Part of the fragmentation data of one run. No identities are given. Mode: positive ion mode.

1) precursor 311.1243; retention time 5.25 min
mz:99.046; h:23 / mz:107.086; h:11 / mz:113.095; h:9 / mz:254.139; h:9 / mz:257.128; h:10 / mz:267.172; h:9 / mz:291.193; h:15 / mz:293.184; h:9 / mz:309.209; h:15 / mz:311.123; h:100

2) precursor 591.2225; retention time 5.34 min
mz:87.043; h:21 / mz:137.060; h:55 / mz:189.091; h:25 / mz:203.108; h:23 / mz:205.046; h:19 / mz:247.061; h:100 / mz:289.143; h:53 / mz:295.130; h:20 / mz:311.125; h:25 / mz:327.156; h:30

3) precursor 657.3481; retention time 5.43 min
mz:227.127; h:100 / mz:244.226; h:29 / mz:397.225; h:41 / mz:415.232; h:63 / mz:451.241; h:36 / mz:469.240; h:73 / mz:470.244; h:31 / mz:621.322; h:29 / mz:639.332; h:63 / mz:640.340; h:33

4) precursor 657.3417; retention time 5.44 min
mz:171.099; h:31 / mz:225.108; h:22 / mz:227.128; h:100 / mz:245.139; h:23 / mz:397.225; h:33 / mz:415.244; h:45 / mz:469.239; h:58 / mz:471.248; h:53 / mz:621.364; h:39 / mz:640.336; h:35

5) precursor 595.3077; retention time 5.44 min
mz:147.073; h:8 / mz:211.181; h:8 / mz:311.125; h:44 / mz:337.270; h:13 / mz:352.299; h:9 / mz:375.280; h:8 / mz:437.209; h:9 / mz:593.323; h:16 / mz:593.349; h:16 / mz:595.308; h:100

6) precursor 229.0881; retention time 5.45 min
mz:105.037; h:30 / mz:121.098; h:25 / mz:151.036; h:11 / mz:178.081; h:28 / mz:211.211; h:28 / mz:229.086; h:100

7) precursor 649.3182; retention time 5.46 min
mz:133.089; h:11 / mz:177.109; h:7 / mz:211.101; h:9 / mz:235.095; h:8 / mz:283.164; h:7 / mz:441.252; h:7 / mz:461.204; h:11 / mz:471.266; h:7 / mz:647.348; h:7 / mz:649.322; h:100

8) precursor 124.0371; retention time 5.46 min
mz:123.093; h:9 / mz:124.036; h:28 / mz:124.088; h:100 / mz:124.357; h:4

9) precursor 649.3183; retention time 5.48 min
mz:163.106; h:14 / mz:227.122; h:10 / mz:239.144; h:9 / mz:247.141; h:9 / mz:249.112; h:13 / mz:335.228; h:11 / mz:379.149; h:9 / mz:423.202; h:9 / mz:476.249; h:10 / mz:649.318; h:100

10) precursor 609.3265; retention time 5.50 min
mz:133.084; h:23 / mz:183.092; h:15 / mz:227.125; h:15 / mz:254.146; h:18 / mz:267.156; h:13 / mz:325.134; h:14 / mz:339.251; h:17 / mz:607.310; h:22 / mz:607.341; h:22 / mz:609.324; h:100

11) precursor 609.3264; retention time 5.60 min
mz:197.094; h:10 / mz:202.001; h:10 / mz:211.093; h:14 / mz:243.119; h:11 / mz:439.217; h:12 / mz:453.244; h:9 / mz:593.351; h:13 / mz:606.397; h:9 / mz:607.326; h:23 / mz:609.322; h:100

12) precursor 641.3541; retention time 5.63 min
mz:181.118; h:13 / mz:189.109; h:14 / mz:227.126; h:100 / mz:283.146; h:15 / mz:339.150; h:11 / mz:397.215; h:31 / mz:415.234; h:23 / mz:453.251; h:52 / mz:623.339; h:39 / mz:639.328; h:13

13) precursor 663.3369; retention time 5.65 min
mz:90.065; h:5 / mz:173.080; h:5 / mz:209.115; h:5 / mz:227.126; h:5 / mz:249.112; h:18 / mz:437.216; h:10 / mz:475.239; h:15 / mz:661.311; h:4 / mz:661.400; h:4 / mz:663.340; h:100

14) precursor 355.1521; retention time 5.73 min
mz:91.056; h:15 / mz:111.079; h:13 / mz:253.248; h:15 / mz:277.216; h:11 / mz:282.277; h:12 / mz:313.178; h:36 / mz:315.118; h:13 / mz:331.186; h:19 / mz:332.293; h:12 / mz:355.150; h:100

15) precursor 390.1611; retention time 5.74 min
mz:239.128; h:23 / mz:243.165; h:28 / mz:269.250; h:53 / mz:287.193; h:73 / mz:305.200; h:41 / mz:315.224; h:21 / mz:331.183; h:21 / mz:367.149; h:100 / mz:385.162; h:46 / mz:388.338; h:29

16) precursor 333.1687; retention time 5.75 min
mz:98.979; h:9 / mz:115.075; h:18 / mz:182.120; h:12 / mz:253.213; h:100 / mz:254.213; h:17 / mz:255.153; h:8 / mz:255.239; h:6 / mz:279.244; h:7 / mz:287.200; h:8 / mz:331.188; h:24

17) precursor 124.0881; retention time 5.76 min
mz:107.083; h:7 / mz:124.087; h:100

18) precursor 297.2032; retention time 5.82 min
mz:95.084; h:14 / mz:161.132; h:15 / mz:238.223; h:11 / mz:239.237; h:13 / mz:252.203; h:13 / mz:259.215; h:12 / mz:279.233; h:11 / mz:291.006; h:13 / mz:295.221; h:37 / mz:297.207; h:100

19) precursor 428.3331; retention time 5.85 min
mz:107.088; h:19 / mz:109.104; h:20 / mz:171.116; h:16 / mz:172.071; h:17 / mz:179.106; h:18 / mz:183.098; h:22 / mz:195.091; h:24 / mz:213.159; h:19 / mz:307.261; h:100 / mz:308.267; h:27

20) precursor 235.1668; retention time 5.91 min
mz:86.097; h:38 / mz:179.109; h:100 / mz:217.197; h:15

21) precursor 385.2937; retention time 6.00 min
mz:132.100; h:19 / mz:200.149; h:8 / mz:252.046; h:9 / mz:283.262; h:68 / mz:313.185; h:11 / mz:328.088; h:10 / mz:348.044; h:8 / mz:349.220; h:10 / mz:367.261; h:9 / mz:385.290; h:100

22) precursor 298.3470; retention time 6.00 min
mz:111.112; h:17 / mz:137.102; h:20 / mz:179.146; h:8 / mz:187.226; h:9 / mz:219.166; h:14 / mz:239.235; h:17 / mz:275.259; h:20 / mz:281.256; h:17 / mz:298.344; h:100

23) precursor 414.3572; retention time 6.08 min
mz:101.071; h:14 / mz:114.090; h:26 / mz:169.125; h:13 / mz:190.949; h:16 / mz:211.146; h:13 / mz:309.277; h:20 / mz:310.283; h:24 / mz:369.169; h:59 / mz:387.169; h:16 / mz:414.362; h:100

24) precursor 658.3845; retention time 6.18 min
mz:113.060; h:3 / mz:133.085; h:7 / mz:177.110; h:6 / mz:221.136; h:4 / mz:283.175; h:4 / mz:561.324; h:3 / mz:561.400; h:100 / mz:562.398; h:34 / mz:563.405; h:4 / mz:577.367; h:5

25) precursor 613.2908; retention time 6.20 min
mz:233.069; h:30 / mz:243.144; h:7 / mz:251.081; h:7 / mz:277.099; h:8 / mz:445.295; h:12 / mz:517.367; h:15 / mz:518.378; h:12 / mz:533.333; h:31 / mz:534.353; h:14 / mz:613.292; h:100

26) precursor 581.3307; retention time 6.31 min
mz:87.043; h:18 / mz:117.096; h:10 / mz:124.085; h:9 / mz:133.085; h:60 / mz:177.112; h:18 / mz:255.231; h:26 / mz:301.137; h:40 / mz:393.229; h:18 / mz:579.307; h:49 / mz:581.335; h:100

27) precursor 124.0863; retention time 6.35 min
mz:123.094; h:12 / mz:124.038; h:12 / mz:124.086; h:100

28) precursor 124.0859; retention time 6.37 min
mz:107.063; h:6 / mz:124.086; h:100

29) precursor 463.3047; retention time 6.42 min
mz:165.023; h:8 / mz:175.151; h:7 / mz:257.200; h:5 / mz:261.179; h:6 / mz:278.113; h:6 / mz:337.274; h:8 / mz:369.146; h:6 / mz:370.284; h:6 / mz:399.804; h:6 / mz:463.302; h:100

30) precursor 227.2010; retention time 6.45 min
mz:97.066; h:26 / mz:115.073; h:26 / mz:125.135; h:22 / mz:139.120; h:31 / mz:143.111; h:24 / mz:167.172; h:23 / mz:185.153; h:22 / mz:191.183; h:40 / mz:204.965; h:27 / mz:227.203; h:100

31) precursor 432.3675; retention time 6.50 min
mz:133.088; h:2 / mz:311.294; h:100 / mz:312.297; h:25 / mz:430.388; h:32 / mz:432.368; h:20

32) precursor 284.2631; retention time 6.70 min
mz:95.087; h:98 / mz:97.063; h:94 / mz:163.149; h:76 / mz:173.151; h:73 / mz:186.173; h:76 / mz:223.207; h:100 / mz:241.218; h:80 / mz:265.257; h:56

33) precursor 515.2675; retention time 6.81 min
mz:133.084; h:24 / mz:177.112; h:17 / mz:178.120; h:21 / mz:283.260; h:40 / mz:284.266; h:13 / mz:285.285; h:15 / mz:435.371; h:88 / mz:436.368; h:26 / mz:513.356; h:27 / mz:515.262; h:100

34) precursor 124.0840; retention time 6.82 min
mz:123.089; h:31 / mz:124.043; h:14 / mz:124.087; h:100

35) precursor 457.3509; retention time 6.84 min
mz:103.053; h:11 / mz:104.044; h:12 / mz:125.060; h:6 / mz:177.165; h:8 / mz:199.151; h:8 / mz:241.179; h:10 / mz:279.189; h:7 / mz:305.175; h:6 / mz:321.193; h:7 / mz:457.347; h:100

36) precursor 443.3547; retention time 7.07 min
mz:147.110; h:9 / mz:184.117; h:10 / mz:200.148; h:11 / mz:225.164; h:10 / mz:233.179; h:9 / mz:259.196; h:10 / mz:269.181; h:11 / mz:276.201; h:10 / mz:379.213; h:10 / mz:443.352; h:100

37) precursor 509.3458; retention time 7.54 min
mz:89.060; h:1 / mz:133.084; h:2 / mz:177.114; h:1 / mz:257.248; h:1 / mz:493.408; h:11 / mz:494.417; h:3 / mz:495.407; h:1 / mz:507.331; h:4 / mz:507.358; h:4 / mz:509.344; h:100

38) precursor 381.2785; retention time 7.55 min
mz:95.088; h:12 / mz:109.101; h:15 / mz:208.105; h:12 / mz:240.244; h:11 / mz:303.327; h:9 / mz:360.231; h:12 / mz:363.338; h:9 / mz:379.203; h:17 / mz:379.231; h:12 / mz:381.276; h:100

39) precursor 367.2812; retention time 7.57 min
mz:95.086; h:12 / mz:107.082; h:9 / mz:121.062; h:13 / mz:226.219; h:9 / mz:237.108; h:10 / mz:303.135; h:12 / mz:309.136; h:15 / mz:333.283; h:10 / mz:365.283; h:14 / mz:367.281; h:100

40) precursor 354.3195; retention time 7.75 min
mz:80.020; h:7 / mz:117.076; h:10 / mz:147.083; h:8 / mz:313.288; h:21 / mz:314.292; h:10 / mz:331.304; h:81 / mz:332.306; h:24 / mz:333.307; h:11 / mz:349.314; h:9 / mz:354.317; h:100

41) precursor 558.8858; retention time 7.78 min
mz:133.086; h:8 / mz:187.146; h:3 / mz:311.294; h:100 / mz:312.297; h:31 / mz:313.301; h:5 / mz:395.338; h:4 / mz:515.372; h:11 / mz:516.372; h:5 / mz:517.380; h:3 / mz:558.890; h:5

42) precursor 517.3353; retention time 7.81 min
mz:177.113; h:14 / mz:187.145; h:7 / mz:241.142; h:10 / mz:255.228; h:7 / mz:259.152; h:9 / mz:311.295; h:100 / mz:312.297; h:29 / mz:329.293; h:5 / mz:515.369; h:11 / mz:517.339; h:31

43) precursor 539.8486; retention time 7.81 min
mz:177.107; h:6 / mz:212.106; h:5 / mz:281.288; h:6 / mz:311.294; h:100 / mz:312.301; h:26 / mz:313.296; h:6 / mz:333.184; h:7 / mz:525.313; h:6 / mz:537.382; h:10 / mz:539.849; h:14

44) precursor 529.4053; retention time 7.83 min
mz:101.057; h:7 / mz:123.037; h:6 / mz:144.080; h:5 / mz:259.154; h:6 / mz:263.126; h:7 / mz:311.298; h:11 / mz:312.295; h:7 / mz:486.362; h:8 / mz:527.362; h:19 / mz:529.412; h:100

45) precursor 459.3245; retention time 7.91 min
mz:109.066; h:5 / mz:109.104; h:7 / mz:135.072; h:6 / mz:217.198; h:7 / mz:238.013; h:6 / mz:283.267; h:7 / mz:331.306; h:8 / mz:441.377; h:6 / mz:457.304; h:10 / mz:459.322; h:100

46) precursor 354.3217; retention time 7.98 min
mz:231.119; h:7 / mz:251.274; h:8 / mz:284.298; h:15 / mz:313.287; h:14 / mz:331.300; h:100 / mz:332.307; h:18 / mz:332.329; h:15 / mz:333.292; h:9 / mz:335.089; h:6 / mz:354.319; h:96

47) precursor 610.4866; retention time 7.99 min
mz:144.079; h:3 / mz:197.105; h:2 / mz:265.159; h:2 / mz:307.876; h:2 / mz:311.294; h:100 / mz:312.298; h:17 / mz:313.300; h:4 / mz:407.318; h:3 / mz:593.457; h:10 / mz:610.483; h:26

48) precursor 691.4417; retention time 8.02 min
mz:209.078; h:9 / mz:249.112; h:3 / mz:435.197; h:4 / mz:437.214; h:2 / mz:503.327; h:5 / mz:504.338; h:2 / mz:505.342; h:4 / mz:689.461; h:5 / mz:689.492; h:5 / mz:691.436; h:100

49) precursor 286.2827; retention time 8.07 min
mz:89.061; h:66 / mz:101.063; h:31 / mz:121.080; h:39 / mz:145.126; h:35 / mz:153.124; h:28 / mz:157.121; h:35 / mz:177.162; h:29 / mz:201.184; h:28 / mz:229.211; h:38 / mz:286.282; h:100

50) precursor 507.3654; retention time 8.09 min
mz:137.096; h:3 / mz:151.112; h:2 / mz:195.106; h:5 / mz:263.158; h:3 / mz:311.296; h:6 / mz:323.284; h:3 / mz:339.306; h:2 / mz:505.353; h:4 / mz:505.395; h:6 / mz:507.364; h:100

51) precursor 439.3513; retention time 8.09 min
mz:121.108; h:4 / mz:177.170; h:3 / mz:181.088; h:3 / mz:218.194; h:3 / mz:219.181; h:4 / mz:287.237; h:5 / mz:300.248; h:3 / mz:317.276; h:3 / mz:337.246; h:4 / mz:439.350; h:100

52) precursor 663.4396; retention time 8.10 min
mz:177.111; h:7 / mz:209.083; h:7 / mz:227.122; h:7 / mz:231.221; h:7 / mz:380.191; h:7 / mz:440.396; h:7 / mz:660.481; h:9 / mz:661.416; h:6 / mz:661.469; h:25 / mz:663.444; h:100

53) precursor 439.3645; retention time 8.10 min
mz:91.060; h:55 / mz:109.101; h:100 / mz:123.115; h:50 / mz:160.125; h:65 / mz:187.146; h:55 / mz:243.207; h:71 / mz:325.241; h:55 / mz:421.387; h:88 / mz:437.226; h:55 / mz:437.290; h:86

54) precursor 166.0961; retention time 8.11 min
mz:95.084; h:7 / mz:123.093; h:6 / mz:124.087; h:18 / mz:150.053; h:7 / mz:166.096; h:100

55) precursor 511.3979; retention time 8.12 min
mz:115.074; h:21 / mz:125.094; h:52 / mz:153.048; h:21 / mz:313.282; h:18 / mz:479.368; h:18 / mz:493.391; h:23 / mz:508.367; h:19 / mz:509.225; h:22 / mz:509.364; h:26 / mz:511.402; h:100

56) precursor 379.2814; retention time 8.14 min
mz:204.097; h:9 / mz:209.083; h:11 / mz:222.079; h:9 / mz:233.114; h:13 / mz:268.061; h:9 / mz:322.133; h:7 / mz:360.281; h:9 / mz:361.189; h:7 / mz:377.272; h:13 / mz:379.287; h:100

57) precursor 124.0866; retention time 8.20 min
mz:123.091; h:7 / mz:124.038; h:12 / mz:124.088; h:100

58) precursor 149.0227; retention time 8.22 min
mz:123.091; h:14 / mz:149.023; h:100

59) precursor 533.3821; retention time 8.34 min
mz:95.053; h:12 / mz:111.113; h:10 / mz:227.165; h:12 / mz:227.194; h:9 / mz:239.148; h:15 / mz:283.141; h:9 / mz:393.188; h:10 / mz:531.376; h:10 / mz:531.448; h:10 / mz:533.384; h:100

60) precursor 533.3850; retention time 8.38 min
mz:124.087; h:3 / mz:143.067; h:3 / mz:272.224; h:3 / mz:299.139; h:3 / mz:299.300; h:3 / mz:319.211; h:3 / mz:391.234; h:3 / mz:427.370; h:2 / mz:531.389; h:8 / mz:533.378; h:100

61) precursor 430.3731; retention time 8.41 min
mz:163.112; h:14 / mz:172.183; h:14 / mz:175.113; h:16 / mz:176.114; h:19 / mz:177.121; h:14 / mz:187.137; h:16 / mz:229.162; h:33 / mz:257.191; h:25 / mz:411.358; h:72 / mz:430.369; h:100

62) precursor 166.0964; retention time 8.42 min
mz:124.084; h:20 / mz:148.081; h:5 / mz:166.097; h:100

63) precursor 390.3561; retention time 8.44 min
mz:101.058; h:100 / mz:113.135; h:25 / mz:149.026; h:54 / mz:197.224; h:76 / mz:255.273; h:34 / mz:279.169; h:28 / mz:288.181; h:22 / mz:318.120; h:27 / mz:373.329; h:69 / mz:374.338; h:26

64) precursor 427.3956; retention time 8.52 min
mz:109.100; h:26 / mz:177.160; h:13 / mz:191.181; h:34 / mz:203.174; h:14 / mz:226.218; h:24 / mz:259.241; h:18 / mz:407.370; h:19 / mz:411.366; h:21 / mz:425.373; h:47 / mz:427.396; h:100

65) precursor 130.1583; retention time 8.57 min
mz:87.018; h:11 / mz:130.159; h:100

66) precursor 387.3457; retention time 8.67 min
mz:99.119; h:23 / mz:101.058; h:100 / mz:102.062; h:25 / mz:113.129; h:15 / mz:129.055; h:18 / mz:165.128; h:16 / mz:197.075; h:16 / mz:211.064; h:19 / mz:211.245; h:27 / mz:385.173; h:26

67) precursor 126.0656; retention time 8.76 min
mz:85.051; h:2 / mz:126.066; h:100

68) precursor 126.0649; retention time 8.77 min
mz:125.073; h:67 / mz:125.196; h:2 / mz:126.067; h:100

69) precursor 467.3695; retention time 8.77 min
mz:97.096; h:3 / mz:177.091; h:3 / mz:189.164; h:3 / mz:193.161; h:3 / mz:201.119; h:3 / mz:226.213; h:3 / mz:237.226; h:3 / mz:407.351; h:3 / mz:408.366; h:4 / mz:467.371; h:100

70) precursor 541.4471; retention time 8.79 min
mz:99.046; h:5 / mz:111.082; h:4 / mz:175.110; h:5 / mz:251.259; h:5 / mz:281.301; h:6 / mz:384.340; h:5 / mz:399.195; h:5 / mz:411.356; h:5 / mz:507.396; h:4 / mz:541.445; h:100

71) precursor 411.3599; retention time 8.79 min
mz:97.099; h:9 / mz:107.052; h:7 / mz:172.108; h:11 / mz:235.143; h:9 / mz:267.077; h:7 / mz:293.172; h:7 / mz:349.193; h:11 / mz:397.362; h:7 / mz:409.216; h:11 / mz:411.359; h:100

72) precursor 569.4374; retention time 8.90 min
mz:133.084; h:2 / mz:157.088; h:2 / mz:164.155; h:2 / mz:310.306; h:2 / mz:447.336; h:2 / mz:452.364; h:2 / mz:509.417; h:11 / mz:567.322; h:3 / mz:567.461; h:3 / mz:569.436; h:100

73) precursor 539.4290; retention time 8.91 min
mz:117.094; h:6 / mz:166.109; h:8 / mz:179.104; h:8 / mz:193.125; h:11 / mz:211.131; h:9 / mz:253.038; h:7 / mz:282.278; h:22 / mz:283.283; h:14 / mz:423.389; h:6 / mz:539.427; h:100

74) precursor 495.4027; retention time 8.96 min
mz:94.067; h:5 / mz:161.093; h:8 / mz:179.105; h:6 / mz:457.244; h:6 / mz:460.432; h:7 / mz:475.528; h:5 / mz:477.195; h:5 / mz:493.282; h:8 / mz:493.388; h:9 / mz:495.404; h:100

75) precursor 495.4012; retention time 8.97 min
mz:97.099; h:8 / mz:123.122; h:6 / mz:167.106; h:7 / mz:168.076; h:7 / mz:177.162; h:7 / mz:250.798; h:7 / mz:259.113; h:8 / mz:295.226; h:6 / mz:323.146; h:6 / mz:495.402; h:100

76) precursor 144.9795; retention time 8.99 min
mz:85.036; h:14 / mz:103.054; h:6 / mz:104.045; h:13 / mz:121.965; h:74 / mz:129.033; h:6 / mz:131.962; h:13 / mz:144.983; h:100

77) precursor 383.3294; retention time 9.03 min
mz:191.147; h:4 / mz:247.235; h:3 / mz:321.241; h:3 / mz:337.236; h:3 / mz:365.283; h:3 / mz:367.134; h:3 / mz:367.249; h:3 / mz:367.275; h:3 / mz:381.359; h:3 / mz:383.329; h:100

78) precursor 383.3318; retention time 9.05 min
mz:123.044; h:5 / mz:136.109; h:7 / mz:173.096; h:7 / mz:181.052; h:7 / mz:197.086; h:7 / mz:209.076; h:8 / mz:213.005; h:7 / mz:223.141; h:5 / mz:364.249; h:7 / mz:383.331; h:100

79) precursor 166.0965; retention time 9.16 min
mz:123.894; h:2 / mz:124.085; h:36 / mz:125.066; h:6 / mz:148.090; h:5 / mz:150.942; h:3 / mz:166.098; h:100

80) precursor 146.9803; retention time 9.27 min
mz:104.044; h:96 / mz:121.965; h:12 / mz:122.969; h:14 / mz:123.963; h:80 / mz:133.961; h:15 / mz:146.981; h:100

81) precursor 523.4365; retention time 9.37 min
mz:141.121; h:6 / mz:190.898; h:12 / mz:245.224; h:6 / mz:257.103; h:7 / mz:297.171; h:6 / mz:307.155; h:8 / mz:411.811; h:6 / mz:507.525; h:7 / mz:521.341; h:6 / mz:523.432; h:100

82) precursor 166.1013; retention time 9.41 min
mz:107.062; h:3 / mz:124.087; h:25 / mz:125.069; h:1 / mz:166.098; h:100

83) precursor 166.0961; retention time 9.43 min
mz:83.055; h:2 / mz:107.061; h:3 / mz:123.090; h:2 / mz:124.087; h:17 / mz:125.082; h:3 / mz:149.083; h:3 / mz:166.097; h:100

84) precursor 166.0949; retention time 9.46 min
mz:93.070; h:3 / mz:106.026; h:2 / mz:111.052; h:2 / mz:124.088; h:26 / mz:125.067; h:3 / mz:125.096; h:3 / mz:149.080; h:2 / mz:166.097; h:100

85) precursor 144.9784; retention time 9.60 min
mz:85.039; h:6 / mz:103.955; h:14 / mz:104.042; h:11 / mz:121.966; h:100 / mz:131.962; h:3 / mz:144.982; h:71

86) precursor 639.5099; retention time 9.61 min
mz:116.080; h:2 / mz:133.102; h:3 / mz:301.031; h:2 / mz:301.059; h:3 / mz:307.226; h:2 / mz:308.154; h:3 / mz:391.255; h:2 / mz:636.590; h:2 / mz:637.327; h:2 / mz:639.515; h:100

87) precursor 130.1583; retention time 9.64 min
mz:85.036; h:5 / mz:130.158; h:100

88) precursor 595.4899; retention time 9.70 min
mz:82.944; h:2 / mz:95.084; h:1 / mz:125.085; h:1 / mz:275.208; h:2 / mz:291.215; h:2 / mz:297.284; h:1 / mz:376.399; h:2 / mz:537.396; h:21 / mz:538.394; h:3 / mz:595.490; h:100

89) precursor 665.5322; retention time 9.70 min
mz:114.060; h:3 / mz:239.123; h:3 / mz:256.113; h:3 / mz:281.245; h:2 / mz:407.342; h:3 / mz:409.232; h:3 / mz:595.485; h:3 / mz:663.451; h:6 / mz:663.546; h:2 / mz:665.529; h:100

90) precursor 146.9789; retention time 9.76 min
mz:104.043; h:12 / mz:105.955; h:35 / mz:123.964; h:100 / mz:129.059; h:9 / mz:146.980; h:80

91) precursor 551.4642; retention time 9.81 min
mz:101.070; h:6 / mz:243.220; h:3 / mz:313.182; h:5 / mz:379.155; h:4 / mz:401.328; h:4 / mz:403.200; h:5 / mz:449.262; h:6 / mz:466.969; h:10 / mz:549.189; h:3 / mz:551.464; h:100

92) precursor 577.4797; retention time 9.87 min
mz:189.134; h:2 / mz:279.119; h:2 / mz:326.872; h:2 / mz:355.168; h:2 / mz:363.181; h:2 / mz:367.170; h:2 / mz:533.375; h:2 / mz:575.308; h:4 / mz:575.470; h:8 / mz:577.480; h:100

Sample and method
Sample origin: Homo sapiens
MS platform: maXis
Preparation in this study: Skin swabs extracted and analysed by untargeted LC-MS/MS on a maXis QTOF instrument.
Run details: material: skin swab; clinical group: healthy
Dataset: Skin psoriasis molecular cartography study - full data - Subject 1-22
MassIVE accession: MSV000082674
